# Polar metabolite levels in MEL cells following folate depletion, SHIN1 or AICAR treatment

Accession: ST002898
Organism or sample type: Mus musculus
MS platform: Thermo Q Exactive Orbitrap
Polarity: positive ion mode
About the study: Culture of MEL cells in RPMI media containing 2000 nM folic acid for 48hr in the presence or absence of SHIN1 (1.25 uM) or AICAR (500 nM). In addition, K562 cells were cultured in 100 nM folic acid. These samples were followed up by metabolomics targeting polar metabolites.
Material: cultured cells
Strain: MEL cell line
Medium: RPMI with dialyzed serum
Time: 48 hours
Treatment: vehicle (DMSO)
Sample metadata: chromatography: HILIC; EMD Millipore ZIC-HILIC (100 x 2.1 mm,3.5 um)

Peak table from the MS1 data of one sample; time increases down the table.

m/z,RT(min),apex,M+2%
290.033,10.97,2.4e5,-
469.001,10.97,2.2e5,-
484.131,10.97,2.1e5,-
447.019,10.99,8.2e5,-
337.088,10.99,6.3e5,-
319.077,10.99,4.1e5,-
446.023,10.99,2.5e5,-
324.093,11.01,1.2e6,2
120.029,11.01,4.0e5,-
365.083,11.01,2.8e5,-
128.034,11.01,2.7e5,-
346.125,11.01,2.4e5,-
455.091,11.01,2.2e5,-
458.023,11.03,2.4e5,-
191.019,11.05,1.4e6,-
200.056,11.05,1.1e6,-
182.045,11.05,6.3e5,-
394.082,11.05,4.9e5,-
287.088,11.05,4.5e5,-
227.053,11.05,3.8e5,-
145.013,11.05,3.1e5,-
342.103,11.05,2.7e5,-
147.029,11.05,2.6e5,-
257.112,11.05,2.3e5,-
176.056,11.05,2.2e5,-
311.029,11.05,2.1e5,-
454.999,11.07,1.3e6,4
439.021,11.07,6.6e5,12
538.129,11.07,4.0e5,-
269.567,11.07,3.9e5,-
383.014,11.09,4.6e5,-
165.051,11.09,2.7e5,-
525.031,11.09,2.6e5,-
627.950,11.09,2.5e5,-
217.046,11.09,2.1e5,-
783.474,11.09,2.1e5,-
284.098,11.11,2.5e5,-
428.037,11.13,1.1e6,-
753.972,11.13,7.9e5,-
216.018,11.13,6.8e5,-
